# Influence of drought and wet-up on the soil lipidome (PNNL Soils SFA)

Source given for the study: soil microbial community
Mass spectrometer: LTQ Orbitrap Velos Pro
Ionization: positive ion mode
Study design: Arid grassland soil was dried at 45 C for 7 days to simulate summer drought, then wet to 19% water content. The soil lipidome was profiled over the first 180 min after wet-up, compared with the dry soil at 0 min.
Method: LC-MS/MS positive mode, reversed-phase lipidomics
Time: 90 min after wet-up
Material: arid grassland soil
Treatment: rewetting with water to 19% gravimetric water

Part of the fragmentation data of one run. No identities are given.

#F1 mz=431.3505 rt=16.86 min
165.0133/17;167.0923/8;341.0211/16;342.0556/14;343.0193/100;344.0448/3;361.0023/10;375.1733/3;389.3476/7;403.3523/3;413.3745/40

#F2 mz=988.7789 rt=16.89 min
970.8930/100

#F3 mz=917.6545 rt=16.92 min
132.1014/12;545.2177/3;566.2100/6;579.2219/19;580.2291/4;595.2574/3;605.2395/6;621.2330/6;639.2427/100;899.5233/4

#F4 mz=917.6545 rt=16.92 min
639.3030/100;640.3470/7;859.7266/4;881.5952/4;899.6838/57;900.6680/8

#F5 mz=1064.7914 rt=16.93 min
558.4888/4;572.5764/5;591.5815/4;605.4987/4;609.4347/40;623.4634/38;627.5460/100;641.4749/89;645.4503/3;659.3636/6;915.8083/3;933.7999/12;951.5698/3;1028.7665/5;1046.8398/57;1047.8549/5

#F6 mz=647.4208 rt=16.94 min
479.2337/7;535.2960/57;591.3588/100;647.4211/83

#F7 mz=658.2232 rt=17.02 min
163.0603/7;237.0788/100;238.0795/30;239.0756/42;311.0972/5;313.0945/5

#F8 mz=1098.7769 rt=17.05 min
592.5089/4;615.4639/10;625.4999/7;633.3450/11;643.4233/47;661.4195/100;662.1136/4;1080.8643/23

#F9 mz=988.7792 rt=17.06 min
970.9260/100

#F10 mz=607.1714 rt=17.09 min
147.0653/6;149.0444/10;163.0601/100;181.0706/9;207.0317/10;221.0840/9;223.0269/3;225.0423/10;237.0786/52;281.0502/33;297.0450/4;299.0609/12;311.0974/22;341.0171/5;355.0691/4

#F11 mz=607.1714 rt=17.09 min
133.0317/7;162.9721/80;206.9906/4;236.9825/100;281.0667/4;311.0150/74;355.0775/4;385.0512/91;429.1329/4;503.2130/3;551.4537/7;588.5237/26;589.4819/44;590.4361/3

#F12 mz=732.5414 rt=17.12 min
184.0162/100;184.9667/22;185.9914/4;713.6774/3;714.6859/7

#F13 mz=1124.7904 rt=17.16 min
592.3787/5;625.3705/6;643.4376/41;657.4965/3;661.4269/100;675.4640/6;1106.8818/21

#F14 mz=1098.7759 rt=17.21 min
592.4128/4;625.4056/4;629.3857/7;633.4398/5;643.3917/45;647.3820/13;661.3950/100;933.8713/4;1080.8683/30

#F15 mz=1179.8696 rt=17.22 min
423.4553/5;648.7365/6;761.9489/6;811.7628/5;894.8136/7;911.6429/6;923.3083/5;963.8350/6;1034.1877/11;1034.8877/19;1095.7297/7;1119.9884/6;1121.9169/5;1133.9852/5;1143.9246/15;1145.0408/5;1147.9335/12;1151.2255/5;1152.0167/5;1160.8397/5;1161.9746/100;1162.9556/7

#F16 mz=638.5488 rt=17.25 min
132.0474/88;570.4175/4;582.4633/8;593.7061/3;602.5986/8;603.5995/6;606.5793/8;610.6280/4;619.8328/13;620.6137/100;621.5348/17

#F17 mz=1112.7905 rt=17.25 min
592.4393/3;625.4388/6;643.3918/47;657.4107/15;661.3937/100;675.4048/34;766.7231/9;898.7086/4;947.6812/5;1068.7898/3;1080.8741/3;1094.8136/37

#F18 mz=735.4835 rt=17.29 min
245.1666/4;411.3675/8;562.7044/4;563.6467/5;615.5664/5;622.5715/29;633.6222/34;634.5730/4;635.5893/13;636.6068/10;648.7579/4;667.4816/4;675.6334/4;677.6628/7;693.7011/11;698.7057/5;699.6274/11;703.6788/5;707.6833/6;716.6427/44;717.6268/100;718.6376/6

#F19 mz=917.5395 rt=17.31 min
508.2465/5;517.2219/35;524.2399/4;535.2332/27;545.2177/4;551.2280/82;552.2354/100;561.2111/14;579.2225/53;593.2382/8;595.2539/27;605.2381/5;611.2479/19;620.2241/11;621.2325/54;639.2436/82;802.5377/7;830.5347/5;839.5075/10;889.5444/9;899.5296/24;917.5358/10

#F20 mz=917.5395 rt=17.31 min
551.3474/7;621.4262/4;639.2869/100;639.9965/3;889.6298/16;899.5960/95

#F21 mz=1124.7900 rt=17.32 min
578.4062/5;592.4628/4;611.3920/5;625.4496/6;629.4210/45;643.4373/41;647.3867/82;661.4597/100;941.8466/5;959.8493/7;1066.8981/5;1106.9266/48

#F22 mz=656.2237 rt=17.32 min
237.0144/15;607.1516/100;637.6094/11;638.6089/20

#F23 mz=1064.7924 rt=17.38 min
173.1286/19;201.1232/37;296.1961/38;314.2062/34;379.2329/13;397.2437/18;410.3984/36;427.2882/16;438.3921/27;478.3021/24;496.3104/25;507.4144/73;525.4221/16;563.3896/17;574.4940/18;581.4055/16;591.3857/47;592.5031/59;609.3958/100;620.4979/31;627.4033/25;1064.7854/25

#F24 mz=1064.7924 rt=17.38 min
558.3708/4;591.4548/4;609.4125/40;627.4467/100;645.4848/3;915.7644/3;933.7920/6;1046.7847/29

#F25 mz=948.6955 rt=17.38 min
131.1269/3;132.1015/100;412.2404/3;610.2416/3;638.2278/6;657.8865/3;892.3919/3;930.6689/3;948.6815/12

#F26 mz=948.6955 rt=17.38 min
537.5612/5;565.5019/42;669.3479/9;670.4216/18;671.4499/11;751.7083/13;754.4305/4;755.5859/14;769.6915/7;872.6863/7;880.6893/7;885.6816/4;886.8610/6;890.8082/9;894.7490/4;912.7211/9;913.7350/22;916.5807/75;917.6057/11;930.0317/19;930.7959/100;931.6288/40

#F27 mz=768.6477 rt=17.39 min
183.9980/38;655.4854/4;705.6100/4;708.6956/5;710.7354/12;732.5312/10;733.5405/8;736.5397/4;750.6626/100;751.5623/17

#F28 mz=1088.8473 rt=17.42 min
1052.8497/50;1070.8508/100;1088.8623/15

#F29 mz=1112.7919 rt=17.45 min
629.4749/7;643.4423/29;647.4445/5;661.4247/100;675.4919/6;766.8843/6;898.7513/3;947.8270/3;1094.9042/22

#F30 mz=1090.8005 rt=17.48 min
558.4123/6;591.4767/6;609.4371/43;627.4750/100;645.4971/3;959.9113/6;1054.8743/26;1072.9120/82
